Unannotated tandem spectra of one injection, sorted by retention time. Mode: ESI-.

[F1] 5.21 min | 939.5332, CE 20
526.186 (13)
527.186 (13)
541.209 (31)
542.213 (30)
543.207 (19)
613.227 (6)
892.526 (10)
893.526 (10)
937.530 (54)
939.533 (100)

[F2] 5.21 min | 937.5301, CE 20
526.185 (13)
527.185 (6)
540.203 (9)
541.208 (29)
542.210 (14)
543.208 (6)
613.229 (6)
891.522 (9)
892.526 (6)
937.531 (100)

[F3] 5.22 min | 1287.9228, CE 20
395.389 (23)
396.396 (6)
526.187 (2)
540.206 (1)
541.206 (9)
542.205 (3)
613.230 (2)
891.540 (5)
892.548 (5)
1287.911 (100)

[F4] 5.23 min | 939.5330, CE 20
526.186 (11)
527.188 (14)
528.192 (10)
541.206 (28)
542.207 (30)
543.210 (16)
613.223 (8)
892.529 (14)
937.528 (55)
939.535 (100)

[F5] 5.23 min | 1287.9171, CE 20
395.390 (14)
396.393 (4)
541.205 (5)
542.206 (2)
612.209 (3)
613.205 (2)
773.019 (2)
891.529 (2)
892.519 (2)
1287.921 (100)

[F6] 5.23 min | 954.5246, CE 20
173.888 (11)
528.189 (6)
542.211 (16)
543.190 (5)
614.244 (7)
893.513 (5)
910.497 (5)
952.524 (6)
952.588 (29)
954.522 (100)

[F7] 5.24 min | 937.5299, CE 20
526.185 (13)
527.189 (6)
540.201 (7)
541.207 (31)
542.209 (16)
543.208 (6)
613.226 (6)
891.528 (8)
892.522 (7)
937.531 (100)

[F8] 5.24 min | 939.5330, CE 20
526.184 (12)
527.187 (13)
541.208 (33)
542.209 (28)
543.208 (18)
613.228 (8)
892.529 (10)
893.530 (8)
937.529 (56)
939.533 (100)

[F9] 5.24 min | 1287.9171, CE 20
395.390 (22)
396.374 (4)
396.399 (3)
541.198 (14)
542.192 (1)
613.215 (2)
891.493 (3)
891.549 (3)
892.529 (2)
1287.924 (100)

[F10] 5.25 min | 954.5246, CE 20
528.178 (17)
541.211 (22)
542.175 (21)
542.220 (26)
658.183 (9)
892.512 (11)
893.492 (11)
894.492 (11)
952.488 (18)
952.558 (100)

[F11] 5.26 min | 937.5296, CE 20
526.184 (14)
527.187 (7)
540.201 (6)
541.207 (29)
542.210 (13)
543.207 (6)
613.227 (6)
891.524 (9)
892.530 (7)
937.530 (100)

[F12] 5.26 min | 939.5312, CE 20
526.185 (11)
527.189 (11)
540.201 (8)
541.207 (32)
542.208 (27)
543.209 (15)
613.226 (8)
892.526 (10)
937.529 (51)
939.534 (100)

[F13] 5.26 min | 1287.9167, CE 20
395.388 (17)
484.219 (1)
541.206 (9)
542.218 (4)
613.246 (3)
773.366 (2)
891.518 (2)
892.521 (2)
893.565 (3)
1287.923 (100)

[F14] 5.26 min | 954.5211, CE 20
485.184 (8)
528.198 (15)
541.210 (12)
542.212 (38)
543.207 (34)
615.230 (9)
849.484 (11)
893.520 (14)
952.543 (51)
954.517 (100)

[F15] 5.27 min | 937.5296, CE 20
526.185 (13)
527.190 (6)
540.201 (7)
541.208 (27)
542.211 (14)
543.208 (5)
613.226 (5)
891.524 (7)
892.531 (5)
937.531 (100)

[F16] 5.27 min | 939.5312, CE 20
526.182 (13)
527.189 (14)
528.186 (8)
541.208 (29)
542.210 (29)
543.208 (16)
613.224 (7)
892.528 (9)
937.531 (54)
939.532 (100)

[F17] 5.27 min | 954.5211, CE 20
469.188 (9)
541.201 (9)
542.179 (7)
556.210 (4)
613.244 (16)
616.265 (4)
895.520 (5)
952.474 (4)
952.563 (40)
954.528 (100)

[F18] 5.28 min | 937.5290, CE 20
526.184 (12)
527.188 (5)
540.195 (8)
541.206 (30)
542.211 (14)
612.219 (6)
613.227 (5)
891.531 (8)
892.529 (5)
937.530 (100)

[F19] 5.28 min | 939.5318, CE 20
526.185 (11)
527.189 (12)
528.183 (8)
540.203 (8)
541.205 (25)
542.210 (26)
543.210 (18)
892.531 (11)
937.530 (52)
939.535 (100)

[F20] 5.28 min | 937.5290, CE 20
526.185 (12)
540.200 (6)
541.207 (29)
542.210 (15)
543.207 (6)
612.217 (6)
613.228 (6)
891.530 (7)
892.522 (6)
937.530 (100)

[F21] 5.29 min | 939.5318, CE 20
526.191 (12)
527.184 (12)
540.197 (8)
541.207 (31)
542.211 (29)
543.211 (15)
892.529 (11)
893.532 (8)
937.530 (57)
939.534 (100)

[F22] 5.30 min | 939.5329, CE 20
526.185 (10)
527.187 (10)
528.180 (7)
541.204 (30)
542.209 (28)
543.208 (14)
613.226 (7)
892.516 (10)
937.528 (49)
939.532 (100)

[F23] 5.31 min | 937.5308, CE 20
526.184 (15)
540.200 (6)
541.208 (29)
542.210 (15)
543.211 (6)
612.226 (5)
613.231 (4)
891.525 (8)
892.531 (6)
937.530 (100)

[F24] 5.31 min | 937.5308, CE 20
526.179 (10)
527.181 (4)
540.197 (7)
541.209 (27)
542.210 (10)
543.208 (4)
613.224 (5)
891.518 (7)
892.526 (7)
937.531 (100)

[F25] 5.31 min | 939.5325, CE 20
526.176 (13)
527.187 (10)
528.186 (11)
541.208 (24)
542.210 (26)
543.208 (17)
614.234 (7)
892.532 (9)
937.528 (48)
939.533 (100)

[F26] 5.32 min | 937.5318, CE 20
526.183 (14)
527.189 (7)
540.202 (10)
541.205 (30)
542.209 (16)
543.201 (4)
613.228 (5)
891.517 (9)
892.528 (5)
937.528 (100)

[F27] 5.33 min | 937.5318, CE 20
526.185 (12)
540.204 (9)
541.206 (33)
542.209 (11)
543.208 (6)
612.218 (8)
613.223 (5)
891.516 (6)
892.523 (6)
937.529 (100)

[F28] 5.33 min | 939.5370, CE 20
526.187 (15)
527.188 (8)
528.182 (11)
541.207 (19)
542.213 (28)
543.208 (10)
613.228 (9)
893.531 (9)
937.537 (41)
939.535 (100)

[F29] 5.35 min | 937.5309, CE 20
526.188 (9)
540.199 (8)
541.211 (32)
542.203 (10)
543.223 (7)
612.220 (5)
613.246 (7)
891.513 (5)
893.545 (9)
937.537 (100)

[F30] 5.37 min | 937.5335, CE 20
526.185 (13)
527.196 (7)
540.196 (5)
541.212 (37)
542.213 (8)
555.222 (4)
810.908 (9)
891.519 (4)
893.525 (4)
937.535 (100)

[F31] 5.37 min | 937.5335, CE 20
158.978 (23)
526.200 (7)
541.169 (6)
541.211 (44)
542.201 (22)
612.213 (11)
613.236 (11)
614.243 (5)
892.531 (11)
937.536 (100)

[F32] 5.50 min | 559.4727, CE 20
125.023 (100)
126.035 (8)
449.479 (9)
450.464 (5)
473.476 (6)
474.469 (12)
515.459 (10)
515.487 (24)
516.471 (5)
559.481 (54)

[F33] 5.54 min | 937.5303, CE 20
467.168 (5)
526.193 (11)
527.180 (6)
528.200 (6)
540.213 (5)
541.202 (26)
542.203 (12)
612.241 (8)
892.545 (5)
937.532 (100)

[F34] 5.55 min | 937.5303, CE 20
526.180 (7)
527.182 (8)
540.206 (6)
541.204 (23)
542.211 (15)
543.218 (6)
613.224 (6)
891.538 (11)
892.508 (6)
937.535 (100)

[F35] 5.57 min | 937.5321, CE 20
468.168 (4)
526.182 (9)
527.188 (8)
540.216 (5)
541.211 (32)
542.207 (20)
543.215 (9)
614.263 (5)
891.517 (4)
937.531 (100)

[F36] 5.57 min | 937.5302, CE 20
526.175 (13)
540.184 (5)
541.210 (29)
542.211 (17)
543.203 (6)
612.211 (5)
613.229 (10)
891.530 (9)
892.522 (5)
937.531 (100)

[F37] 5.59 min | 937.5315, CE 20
526.154 (6)
526.193 (13)
540.200 (6)
541.206 (30)
542.208 (10)
554.199 (4)
612.228 (6)
891.524 (7)
892.548 (5)
937.530 (100)

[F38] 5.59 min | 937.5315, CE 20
526.183 (6)
527.189 (9)
540.198 (5)
541.210 (32)
542.214 (6)
543.214 (4)
613.209 (8)
891.537 (5)
893.533 (10)
937.534 (100)

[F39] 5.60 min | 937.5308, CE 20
526.186 (10)
527.181 (7)
541.208 (23)
542.215 (9)
543.209 (6)
612.231 (6)
613.239 (7)
891.532 (4)
893.506 (8)
937.530 (100)

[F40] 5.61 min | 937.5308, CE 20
526.193 (7)
527.192 (5)
540.208 (4)
541.208 (21)
542.213 (17)
543.210 (6)
613.223 (4)
891.516 (15)
892.524 (3)
937.531 (100)

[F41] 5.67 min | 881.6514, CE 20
528.221 (29)
748.537 (71)
881.660 (100)

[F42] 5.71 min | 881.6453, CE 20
277.184 (49)
277.227 (100)
570.141 (63)
881.637 (90)

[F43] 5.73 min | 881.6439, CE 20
160.056 (23)
206.016 (27)
277.235 (35)
324.004 (28)
328.883 (19)
475.225 (44)
656.434 (21)
881.638 (100)

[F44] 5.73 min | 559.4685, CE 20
473.460 (10)
474.472 (6)
515.481 (100)
516.484 (45)
517.491 (10)
559.466 (77)

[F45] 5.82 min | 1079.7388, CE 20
277.217 (100)
278.216 (14)
773.493 (4)

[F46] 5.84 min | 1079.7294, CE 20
277.216 (100)
278.220 (16)
773.531 (4)
1079.732 (43)

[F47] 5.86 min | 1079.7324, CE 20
277.214 (100)
278.217 (26)
1033.765 (6)
1079.735 (65)

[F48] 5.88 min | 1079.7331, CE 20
277.215 (100)
278.216 (15)
773.523 (5)
1079.742 (52)

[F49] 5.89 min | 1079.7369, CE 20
277.214 (100)
278.211 (11)
1079.723 (53)

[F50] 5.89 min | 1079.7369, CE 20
277.215 (100)
278.217 (18)
513.304 (5)
773.530 (5)

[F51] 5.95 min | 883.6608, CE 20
255.225 (18)
535.234 (44)
607.208 (18)
637.491 (31)
883.655 (100)

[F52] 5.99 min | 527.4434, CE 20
117.033 (6)
118.041 (4)
119.048 (4)
145.029 (25)
146.025 (3)
162.030 (2)
163.041 (4)
164.040 (2)
518.165 (2)
527.445 (100)

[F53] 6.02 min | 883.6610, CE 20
113.029 (51)
279.236 (27)
287.028 (49)
481.423 (52)
525.127 (32)
826.662 (25)
883.655 (100)

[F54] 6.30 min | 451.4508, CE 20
183.068 (1)
191.185 (1)
300.998 (1)
451.445 (100)

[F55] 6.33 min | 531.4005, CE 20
125.026 (2)
178.017 (3)
393.410 (2)
417.405 (3)
419.385 (10)
420.385 (6)
460.416 (3)
513.380 (2)
529.385 (14)
531.403 (100)

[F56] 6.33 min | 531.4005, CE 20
419.385 (10)
420.407 (3)
459.424 (11)
461.390 (4)
485.400 (3)
503.404 (4)
504.423 (4)
512.390 (3)
529.386 (14)
531.400 (100)

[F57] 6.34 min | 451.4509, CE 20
304.977 (2)
312.388 (1)
442.034 (1)
451.447 (100)

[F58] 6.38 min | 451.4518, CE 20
132.869 (1)
433.447 (2)
451.456 (100)

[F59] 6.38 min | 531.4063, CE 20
179.006 (3)
193.010 (4)
419.392 (14)
420.396 (4)
459.393 (2)
459.425 (2)
486.420 (3)
514.411 (8)
529.386 (7)
531.403 (100)

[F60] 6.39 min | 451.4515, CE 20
443.622 (10)
451.453 (100)

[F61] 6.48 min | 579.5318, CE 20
123.076 (5)
125.096 (100)
126.100 (11)
579.537 (58)

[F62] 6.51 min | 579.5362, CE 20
123.078 (7)
125.095 (100)
126.098 (11)
169.084 (6)
579.528 (35)

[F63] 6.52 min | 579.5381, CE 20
110.956 (6)
116.952 (12)
125.095 (100)
126.104 (7)
579.542 (51)

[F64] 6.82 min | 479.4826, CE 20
181.609 (2)
479.485 (100)

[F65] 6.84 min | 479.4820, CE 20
404.004 (1)
479.484 (100)

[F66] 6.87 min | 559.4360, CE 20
317.326 (1)
445.450 (2)
446.442 (1)
447.418 (3)
515.425 (1)
516.476 (1)
531.417 (1)
531.452 (2)
557.420 (7)
559.436 (100)

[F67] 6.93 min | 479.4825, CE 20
165.398 (5)
303.070 (2)
479.476 (100)

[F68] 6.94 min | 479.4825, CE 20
279.904 (4)
479.487 (100)

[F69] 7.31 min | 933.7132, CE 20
100.931 (5)
211.074 (100)
211.154 (9)
212.091 (6)
887.689 (15)

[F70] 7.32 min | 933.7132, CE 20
211.077 (100)
212.076 (23)
367.405 (6)
581.369 (4)

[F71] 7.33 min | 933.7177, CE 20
211.072 (100)
212.087 (9)
218.064 (11)
227.062 (9)
287.111 (8)
887.671 (5)
887.722 (13)

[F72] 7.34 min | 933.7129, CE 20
211.075 (100)
212.077 (24)
888.723 (16)
933.701 (12)

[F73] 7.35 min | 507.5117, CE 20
257.855 (5)
507.516 (100)

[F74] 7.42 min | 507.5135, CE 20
122.058 (55)
494.734 (100)

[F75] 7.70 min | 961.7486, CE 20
211.079 (100)
212.085 (36)
279.814 (14)
915.739 (6)

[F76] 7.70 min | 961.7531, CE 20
211.050 (4)
211.076 (100)
212.077 (18)
491.698 (4)
915.718 (9)
916.753 (5)
917.753 (5)
961.767 (6)

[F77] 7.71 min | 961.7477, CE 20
211.077 (100)
212.078 (16)
227.066 (4)
915.725 (9)
916.744 (10)

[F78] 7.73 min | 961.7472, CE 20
211.074 (100)
212.081 (9)
915.769 (8)

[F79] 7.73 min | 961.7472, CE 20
211.077 (100)
553.889 (4)
859.830 (4)
915.786 (6)

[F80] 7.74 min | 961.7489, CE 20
211.077 (100)
212.077 (18)
227.083 (4)
915.724 (8)
916.716 (10)
916.780 (9)

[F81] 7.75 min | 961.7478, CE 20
211.069 (100)
211.087 (43)
212.084 (18)
915.739 (18)
916.816 (4)

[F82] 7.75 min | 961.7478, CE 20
112.027 (5)
211.072 (100)
211.088 (19)
212.083 (14)
213.756 (6)
227.069 (6)
377.767 (11)
392.659 (13)
961.744 (5)

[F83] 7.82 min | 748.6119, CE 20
149.062 (4)
188.081 (5)
189.094 (2)
202.099 (3)
203.114 (2)
324.216 (5)
353.062 (5)
407.302 (3)
409.293 (2)
748.618 (100)

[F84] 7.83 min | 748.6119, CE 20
149.064 (5)
188.089 (7)
202.099 (4)
231.120 (5)
256.145 (3)
256.160 (5)
271.172 (6)
339.241 (3)
738.707 (7)
748.621 (100)

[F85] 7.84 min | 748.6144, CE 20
149.062 (6)
150.067 (3)
189.090 (2)
202.096 (3)
256.150 (5)
272.277 (3)
407.290 (1)
408.294 (2)
489.387 (2)
748.613 (100)

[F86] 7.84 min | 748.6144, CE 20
149.059 (8)
150.064 (2)
188.085 (2)
202.101 (11)
256.147 (3)
257.146 (2)
271.176 (5)
407.294 (3)
460.337 (3)
748.611 (100)

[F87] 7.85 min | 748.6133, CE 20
149.061 (12)
188.085 (10)
189.087 (4)
202.105 (6)
256.139 (4)
271.159 (3)
340.232 (2)
476.358 (2)
611.499 (2)
748.614 (100)

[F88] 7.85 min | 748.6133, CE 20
149.056 (5)
149.066 (3)
188.089 (5)
202.105 (2)
203.112 (3)
271.172 (3)
475.376 (2)
543.422 (3)
735.712 (3)
748.618 (100)

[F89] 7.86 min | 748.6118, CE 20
149.060 (6)
189.094 (2)
202.096 (11)
271.145 (3)
271.162 (7)
406.291 (5)
407.299 (3)
516.033 (2)
733.549 (2)
748.612 (100)

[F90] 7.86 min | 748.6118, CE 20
149.054 (7)
150.064 (2)
188.084 (4)
202.100 (10)
203.107 (2)
257.145 (3)
272.186 (4)
324.214 (4)
475.349 (3)
748.616 (100)

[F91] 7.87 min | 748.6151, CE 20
149.061 (5)
188.075 (4)
188.089 (4)
189.096 (2)
202.098 (5)
203.111 (6)
255.136 (2)
271.179 (2)
407.301 (2)
748.617 (100)

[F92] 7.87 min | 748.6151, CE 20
136.053 (2)
149.060 (9)
151.067 (2)
189.098 (2)
202.103 (5)
203.102 (2)
256.149 (3)
272.185 (6)
734.581 (5)
748.616 (100)

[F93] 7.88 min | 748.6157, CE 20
149.058 (15)
188.085 (7)
189.092 (2)
202.086 (10)
203.101 (4)
216.114 (2)
271.167 (7)
407.286 (4)
544.432 (2)
748.609 (100)

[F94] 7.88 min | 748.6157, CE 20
149.063 (10)
149.126 (3)
188.082 (4)
202.099 (6)
203.108 (2)
256.153 (3)
271.167 (3)
475.349 (2)
661.165 (2)
748.620 (100)

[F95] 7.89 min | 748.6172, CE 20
122.065 (2)
149.057 (4)
150.064 (3)
188.074 (3)
188.090 (7)
204.111 (3)
256.146 (10)
339.219 (2)
402.055 (3)
748.618 (100)

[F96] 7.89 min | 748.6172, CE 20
149.062 (8)
188.078 (4)
201.072 (2)
202.097 (3)
203.105 (2)
242.131 (6)
271.169 (3)
339.239 (3)
408.298 (2)
748.613 (100)

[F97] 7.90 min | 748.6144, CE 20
149.071 (3)
188.079 (3)
189.101 (4)
203.111 (4)
271.184 (5)
272.169 (3)
340.229 (4)
477.386 (5)
680.550 (8)
748.618 (100)

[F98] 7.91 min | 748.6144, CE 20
149.060 (11)
188.088 (7)
256.143 (4)
324.199 (16)
339.232 (4)
392.261 (3)
407.295 (3)
528.400 (3)
718.011 (2)
748.618 (100)

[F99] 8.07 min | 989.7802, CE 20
211.077 (100)
211.135 (9)
212.078 (15)
943.741 (4)
944.777 (8)

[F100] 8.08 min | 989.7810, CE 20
211.074 (100)
212.077 (26)
943.780 (13)
944.747 (17)
945.775 (5)

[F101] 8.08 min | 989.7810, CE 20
211.076 (100)
212.075 (16)
241.097 (9)
943.735 (8)
943.787 (13)
945.835 (4)

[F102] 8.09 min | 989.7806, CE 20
211.077 (100)
212.079 (6)
212.149 (5)
943.751 (8)
944.801 (11)
944.969 (14)
945.792 (5)
989.793 (5)

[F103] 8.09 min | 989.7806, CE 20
211.075 (100)
212.082 (26)
943.772 (13)

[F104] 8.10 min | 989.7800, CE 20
211.076 (100)
211.158 (5)
212.073 (12)
212.083 (18)
943.781 (6)
943.840 (8)

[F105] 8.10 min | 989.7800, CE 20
211.078 (100)
211.192 (15)
212.078 (8)
943.783 (10)
944.776 (5)

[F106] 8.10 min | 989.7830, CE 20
211.078 (100)
212.082 (18)
943.806 (8)
944.795 (6)

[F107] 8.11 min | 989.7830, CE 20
211.076 (100)
212.082 (11)
943.778 (7)

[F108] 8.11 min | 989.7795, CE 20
211.077 (100)
212.075 (9)
943.782 (15)
944.802 (4)

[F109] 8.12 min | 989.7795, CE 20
211.079 (100)
212.080 (13)
944.750 (8)

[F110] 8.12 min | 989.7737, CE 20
211.074 (100)
211.216 (15)
212.070 (6)
212.085 (11)
943.779 (12)
944.767 (16)

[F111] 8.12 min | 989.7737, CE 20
211.077 (100)
212.084 (7)
943.776 (8)

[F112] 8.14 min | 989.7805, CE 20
211.078 (100)
943.772 (27)
944.775 (5)
944.841 (4)

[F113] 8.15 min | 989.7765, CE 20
211.076 (100)
212.080 (10)
943.781 (4)
944.786 (5)

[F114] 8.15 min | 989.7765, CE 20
211.075 (100)
211.095 (4)
212.081 (14)
931.794 (14)
944.789 (8)

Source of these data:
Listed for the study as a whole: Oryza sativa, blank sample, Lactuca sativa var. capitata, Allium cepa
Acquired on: Waters Xevo G2 Q-Tof
Sample: organism: Fragaria x ananassa; tissue: calyx
Data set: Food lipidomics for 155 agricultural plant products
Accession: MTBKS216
